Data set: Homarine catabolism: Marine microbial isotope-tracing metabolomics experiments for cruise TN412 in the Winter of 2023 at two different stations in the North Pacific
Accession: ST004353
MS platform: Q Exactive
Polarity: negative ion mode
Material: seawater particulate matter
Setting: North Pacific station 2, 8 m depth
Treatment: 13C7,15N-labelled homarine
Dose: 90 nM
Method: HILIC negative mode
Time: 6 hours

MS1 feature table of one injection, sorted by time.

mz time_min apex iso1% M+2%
61.017 16.21 3.4e5 - -
200.094 16.21 1.0e5 - -
61.027 16.21 7.5e4 - -
234.872 16.21 6.5e4 - -
211.073 16.21 5.1e4 - -
141.030 16.21 4.8e4 - -
88.003 16.21 4.5e4 - -
96.044 16.21 4.3e4 - -
237.871 16.23 6.1e4 - -
188.094 16.23 4.1e4 - -
199.062 16.24 5.0e4 - -
174.974 16.24 4.3e4 - -
76.987 16.26 3.4e5 - -
180.957 16.26 2.3e5 - -
80.916 16.26 1.4e5 - -
156.942 16.26 1.2e5 - -
78.918 16.26 8.4e4 - -
98.966 16.26 7.7e4 - -
162.893 16.26 7.6e4 - -
96.019 16.26 6.2e4 - -
176.082 16.26 6.2e4 - -
126.030 16.26 6.1e4 - -
155.045 16.26 5.8e4 - -
243.100 16.26 5.8e4 - -
160.892 16.26 5.5e4 - -
215.094 16.26 5.2e4 - -
115.050 16.26 5.1e4 - -
146.046 16.26 5.0e4 - -
237.089 16.26 4.8e4 - -
128.034 16.26 4.7e4 - -
123.030 16.26 4.5e4 - -
167.057 16.26 4.3e4 - -
139.062 16.26 4.3e4 - -
255.100 16.26 4.3e4 - -
93.008 16.27 3.5e5 - -
240.871 16.27 8.4e4 - -
174.940 16.27 5.4e4 - -
239.871 16.27 5.2e4 - -
180.077 16.27 4.7e4 - -
238.870 16.29 6.6e4 - -
171.138 16.30 4.2e4 - -
61.036 16.32 6.5e4 - -
61.004 16.32 6.4e4 - -
134.960 16.32 4.8e4 - -
94.963 16.34 4.5e4 - -
211.277 16.34 4.1e4 - -
124.015 16.35 4.1e4 - -
103.029 16.46 4.2e4 - -
98.966 16.51 7.2e4 - -
241.084 16.51 4.6e4 - -
220.084 16.55 4.2e4 - -
167.057 16.57 4.7e4 - -
140.965 16.60 1.9e5 - -
203.057 16.60 4.1e4 - -
211.912 16.63 5.2e4 - -
212.236 16.65 4.9e4 - -
134.981 16.66 1.6e5 - -
214.081 16.66 1.2e5 - -
61.036 16.66 6.5e4 - -
80.011 16.68 4.4e4 - -
61.027 16.69 7.2e4 - -
61.005 16.69 5.8e4 - -
125.071 16.69 5.6e4 - -
140.965 16.71 1.7e5 - -
134.071 16.72 1.0e5 - -
118.004 16.72 4.7e4 - -
61.001 16.75 3.0e5 - -
61.004 16.75 4.6e4 - -
134.981 16.77 1.7e5 - -
241.923 16.78 4.2e4 - -
61.017 16.82 2.9e5 - -
238.949 16.83 4.4e4 - -
192.077 16.83 4.3e4 - -
131.043 16.83 4.1e4 - -
178.073 16.85 4.5e4 - -
229.084 16.86 6.5e4 - -
214.933 16.86 5.7e4 - -
208.949 16.86 5.0e4 - -
239.105 16.86 4.7e4 - -
164.065 16.86 4.5e4 - -
71.013 16.86 4.4e4 - -
114.933 16.88 7.6e4 - -
150.959 16.88 4.8e4 - -
218.105 16.89 4.4e4 - -
109.003 16.91 4.3e4 - -
158.054 16.91 4.3e4 - -
61.005 16.92 5.3e4 - -
96.976 16.92 4.1e4 - -
61.001 16.94 3.1e5 - -
89.013 16.94 2.6e5 - -
61.027 16.94 8.6e4 - -
92.013 16.94 5.2e4 - -
66.017 16.94 4.9e4 - -
136.014 16.94 4.9e4 - -
95.060 16.96 7.9e4 - -
174.974 16.96 5.9e4 - -
85.003 16.96 4.3e4 - -
196.062 16.97 8.8e4 - -
96.044 16.97 4.6e4 - -
108.039 16.99 1.2e5 - -
121.059 16.99 7.1e4 - -
61.004 16.99 5.5e4 - -
153.030 16.99 5.3e4 - -
217.073 16.99 5.3e4 - -
99.055 16.99 5.1e4 - -
215.094 16.99 4.6e4 - -
224.094 16.99 4.5e4 - -
149.962 16.99 4.4e4 - -
94.004 17.00 1.3e5 - -
132.019 17.00 7.9e4 - -
155.035 17.00 7.8e4 - -
141.066 17.02 4.4e4 - -
68.024 17.03 4.4e4 - -
188.954 17.05 4.7e4 - -
80.011 17.06 4.2e4 - -
134.981 17.08 1.7e5 - -
226.073 17.09 5.5e4 - -
246.100 17.09 5.1e4 - -
219.088 17.09 4.7e4 - -
134.894 17.11 6.7e4 - -
112.051 17.13 4.2e4 - -
152.082 17.14 4.8e4 - -
94.963 17.14 4.6e4 - -
117.928 17.16 1.5e5 - -
182.056 17.19 4.6e4 - -
94.992 17.20 5.0e4 - -
83.032 17.20 4.2e4 - -
199.073 17.22 6.5e4 - -
182.047 17.22 4.2e4 - -
138.066 17.23 3.0e5 - -
198.078 17.23 1.6e5 - -
134.071 17.23 1.6e5 - -
194.905 17.23 8.9e4 - -
211.073 17.23 6.3e4 - -
137.071 17.23 5.2e4 - -
186.067 17.23 4.5e4 - -
207.088 17.23 4.5e4 - -
232.084 17.23 4.3e4 - -
108.032 17.26 4.4e4 - -
210.078 17.31 1.0e5 - -
61.036 17.33 8.4e4 - -
188.954 17.33 4.5e4 - -
241.084 17.34 6.1e4 - -
150.959 17.34 4.6e4 - -
158.054 17.34 4.2e4 - -
184.062 17.37 1.2e5 - -
158.046 17.37 1.1e5 - -
126.030 17.37 8.8e4 - -
93.045 17.37 7.8e4 - -
217.073 17.37 6.6e4 - -
167.057 17.37 5.4e4 - -
132.039 17.37 5.0e4 - -
220.084 17.37 5.0e4 - -
112.998 17.37 4.8e4 - -
124.059 17.37 4.5e4 - -
146.046 17.37 4.5e4 - -
155.045 17.37 4.4e4 - -
157.011 17.37 4.4e4 - -
64.018 17.37 4.1e4 - -
119.024 17.39 2.4e5 - -
117.020 17.39 1.4e5 - -
135.030 17.39 1.2e5 - -
117.045 17.39 9.4e4 - -
85.040 17.39 6.0e4 - -
61.004 17.39 5.6e4 - -
164.065 17.39 5.5e4 - -
88.003 17.39 5.3e4 - -
168.041 17.39 4.7e4 - -
120.019 17.40 1.8e5 - -
146.054 17.40 9.0e4 - -
61.027 17.40 7.1e4 - -
87.019 17.40 6.3e4 - -
71.013 17.40 5.9e4 - -
127.014 17.40 5.6e4 - -
182.056 17.40 4.4e4 - -
134.054 17.40 4.3e4 - -
153.066 17.40 4.3e4 - -
211.912 17.42 5.4e4 - -
98.955 17.42 4.2e4 - -
209.009 17.43 2.6e5 - -
123.019 17.43 1.5e5 - -
165.019 17.43 1.3e5 - -
229.084 17.43 6.9e4 - -
119.043 17.43 4.1e4 - -
137.035 17.45 2.0e5 - -
96.056 17.45 1.9e5 - -
104.024 17.45 1.7e5 - -
137.046 17.45 1.1e5 - -
131.043 17.45 5.9e4 - -
123.038 17.45 4.8e4 - -
139.062 17.45 4.7e4 - -
134.981 17.47 1.6e5 - -
165.041 17.48 6.5e4 - -
148.112 17.48 4.1e4 - -
109.941 17.50 6.8e4 - -
103.029 17.50 4.6e4 - -
185.083 17.51 1.3e5 - -
156.056 17.51 1.2e5 - -
143.035 17.51 9.4e4 - -
199.062 17.51 8.3e4 - -
230.105 17.51 7.4e4 - -
188.094 17.51 7.1e4 - -
190.062 17.51 6.5e4 - -
232.084 17.51 5.7e4 - -
135.944 17.54 3.5e5 - -
96.019 17.54 5.1e4 - -
197.083 17.54 4.6e4 - -
267.100 17.54 4.6e4 - -
69.016 17.54 4.3e4 - -
125.071 17.56 4.8e4 - -
115.029 17.57 1.3e5 - -
211.073 17.57 7.7e4 - -
108.044 17.57 7.2e4 - -
180.077 17.57 7.0e4 - -
219.088 17.57 5.7e4 - -
239.105 17.57 5.4e4 - -
144.019 17.57 5.3e4 - -
203.057 17.57 5.1e4 - -
218.105 17.57 4.7e4 - -
108.032 17.57 4.6e4 - -
96.044 17.57 4.5e4 - -
134.071 17.59 1.6e5 - -
161.082 17.59 1.2e5 - -
94.040 17.59 7.5e4 - -
66.017 17.59 6.1e4 - -
64.005 17.59 5.3e4 - -
61.002 17.60 1.8e5 - -
167.057 17.60 6.0e4 - -
152.082 17.60 4.7e4 - -
98.966 17.62 1.0e5 - -
148.062 17.62 7.7e4 - -
134.894 17.62 7.5e4 - -
176.057 17.62 6.7e4 - -
119.048 17.62 5.3e4 - -
124.014 17.62 5.2e4 - -
135.038 17.62 4.7e4 - -
119.043 17.62 4.3e4 - -
68.024 17.62 4.2e4 - -
255.100 17.64 5.5e4 - -
85.003 17.64 5.2e4 - -
123.067 17.64 4.4e4 - -
102.055 17.64 4.3e4 - -
117.928 17.65 2.1e5 - -
194.905 17.65 1.7e5 - -
214.080 17.65 1.5e5 - -
99.925 17.65 9.3e4 - -
118.926 17.65 6.8e4 - -
185.046 17.65 6.1e4 - -
170.047 17.65 5.6e4 - -
114.933 17.67 1.0e5 - -
207.088 17.67 5.6e4 - -
61.027 17.68 7.3e4 - -
136.014 17.68 4.6e4 - -
122.024 17.68 4.4e4 - -
256.947 17.71 8.0e4 - -
61.005 17.74 6.5e4 - -
118.004 17.74 5.7e4 - -
124.051 17.76 3.7e5 - -
242.105 17.76 5.7e4 - -
153.066 17.76 4.1e4 - -
237.089 17.77 5.0e4 - -
172.070 17.77 4.7e4 - -
182.056 17.79 6.2e4 - -
92.013 17.79 4.6e4 - -
219.088 17.79 4.5e4 - -
168.041 17.79 4.3e4 - -
213.074 17.81 1.3e5 - -
180.077 17.81 6.0e4 - -
149.082 17.81 5.0e4 - -
215.094 17.81 4.4e4 - -
96.019 17.81 4.2e4 - -
207.088 17.84 4.2e4 - -
119.043 17.87 4.3e4 - -
137.940 17.88 1.4e5 - -
156.041 17.90 4.6e4 - -
184.937 17.90 4.2e4 - -
160.062 17.91 1.1e5 - -
61.027 17.91 7.9e4 - -
61.004 17.93 6.1e4 - -
141.066 17.93 5.9e4 - -
115.050 17.93 5.3e4 - -
99.055 17.93 5.0e4 - -
96.959 17.98 4.7e5 - -
207.953 17.98 4.1e4 - -
61.001 17.99 3.2e5 - -
237.089 17.99 5.6e4 - -
213.074 18.07 1.3e5 - -
211.912 18.10 6.7e4 - -
212.236 18.10 4.5e4 - -
178.073 18.10 4.1e4 - -
61.017 18.12 3.0e5 - -
96.969 18.16 2.1e5 - -
91.021 18.18 1.5e5 - -
174.940 18.19 4.3e4 - -
96.976 18.21 4.3e4 - -
238.949 18.26 5.0e4 - -
118.004 18.29 6.8e4 - -
215.009 18.29 6.7e4 - -
213.074 18.30 1.4e5 - -
61.115 18.33 1.7e5 - -
61.027 18.33 7.1e4 - -
237.089 18.33 4.3e4 - -
76.990 18.35 4.0e5 - -
220.084 18.35 4.6e4 - -
170.046 18.35 4.5e4 - -
124.051 18.36 4.1e5 - -
116.024 18.36 2.7e5 - -
115.014 18.36 9.6e4 - -
146.054 18.36 9.3e4 - -
199.062 18.36 7.7e4 - -
150.959 18.36 7.3e4 - -
112.003 18.36 5.3e4 - -
131.043 18.36 4.9e4 - -
219.088 18.36 4.8e4 - -
192.077 18.36 4.6e4 - -
103.029 18.36 4.3e4 - -
144.019 18.38 5.7e4 - -
232.084 18.38 5.6e4 - -
149.962 18.38 4.8e4 - -
140.965 18.40 1.7e5 - -
214.081 18.40 1.1e5 - -
87.044 18.41 1.9e5 - -
148.062 18.41 7.3e4 - -
187.073 18.41 4.9e4 - -
257.948 18.41 4.3e4 - -
174.974 18.43 4.7e4 - -
100.998 18.43 4.2e4 - -
119.043 18.43 4.1e4 - -
272.924 18.44 7.3e4 - -
61.017 18.46 2.6e5 - -
95.979 18.46 6.4e4 - -
211.912 18.46 5.8e4 - -
61.016 18.47 4.7e5 - -
85.028 18.47 7.5e4 - -
61.027 18.47 7.1e4 - -
213.074 18.50 1.4e5 - -
61.004 18.50 6.9e4 - -
217.073 18.50 5.7e4 - -
61.002 18.53 9.1e4 - -
146.046 18.60 6.4e4 - -
215.094 18.60 4.4e4 - -
184.062 18.61 1.3e5 - -
214.933 18.61 5.6e4 - -
188.093 18.61 5.6e4 - -
181.072 18.61 5.5e4 - -
208.950 18.61 5.1e4 - -
123.038 18.61 4.9e4 - -
215.068 18.61 4.2e4 - -
97.003 18.63 9.4e4 - -
141.030 18.63 8.7e4 - -
125.071 18.63 5.7e4 - -
167.057 18.63 5.0e4 - -
178.073 18.63 4.9e4 - -
190.062 18.63 4.8e4 - -
228.933 18.63 4.5e4 - -
85.003 18.64 5.8e4 - -
238.949 18.64 4.4e4 - -
114.933 18.64 4.1e4 - -
76.003 18.66 1.7e5 - -
109.003 18.66 5.8e4 - -
151.070 18.66 4.8e4 - -
214.080 18.67 1.5e5 - -
144.019 18.67 5.3e4 - -
124.059 18.67 4.6e4 - -
160.070 18.67 4.4e4 - -
110.037 18.67 4.1e4 - -
89.013 18.69 2.3e5 - -
117.020 18.69 1.3e5 - -
168.041 18.69 5.0e4 - -
119.048 18.71 5.0e4 - -
163.051 18.71 4.2e4 - -
112.051 18.75 4.4e4 - -
66.017 18.77 6.0e4 - -
100.039 18.78 1.1e5 - -
174.940 18.78 5.4e4 - -
219.088 18.78 5.1e4 - -
239.105 18.78 5.0e4 - -
149.082 18.78 4.7e4 - -
80.000 18.78 4.6e4 - -
141.020 18.78 4.2e4 - -
84.027 18.80 1.2e5 - -
191.057 18.80 1.1e5 - -
204.088 18.80 1.0e5 - -
176.046 18.80 8.9e4 - -
176.082 18.80 8.0e4 - -
243.100 18.80 6.6e4 - -
123.038 18.80 6.0e4 - -
218.068 18.80 5.3e4 - -
80.024 18.80 4.9e4 - -
153.030 18.80 4.8e4 - -
99.055 18.80 4.4e4 - -
206.068 18.80 4.4e4 - -
61.017 18.81 4.2e5 - -
124.051 18.81 4.0e5 - -
61.017 18.81 2.5e5 - -
111.019 18.81 2.3e5 - -
91.021 18.81 1.7e5 - -
150.030 18.81 1.4e5 - -
108.056 18.81 1.3e5 - -
127.050 18.81 1.3e5 - -
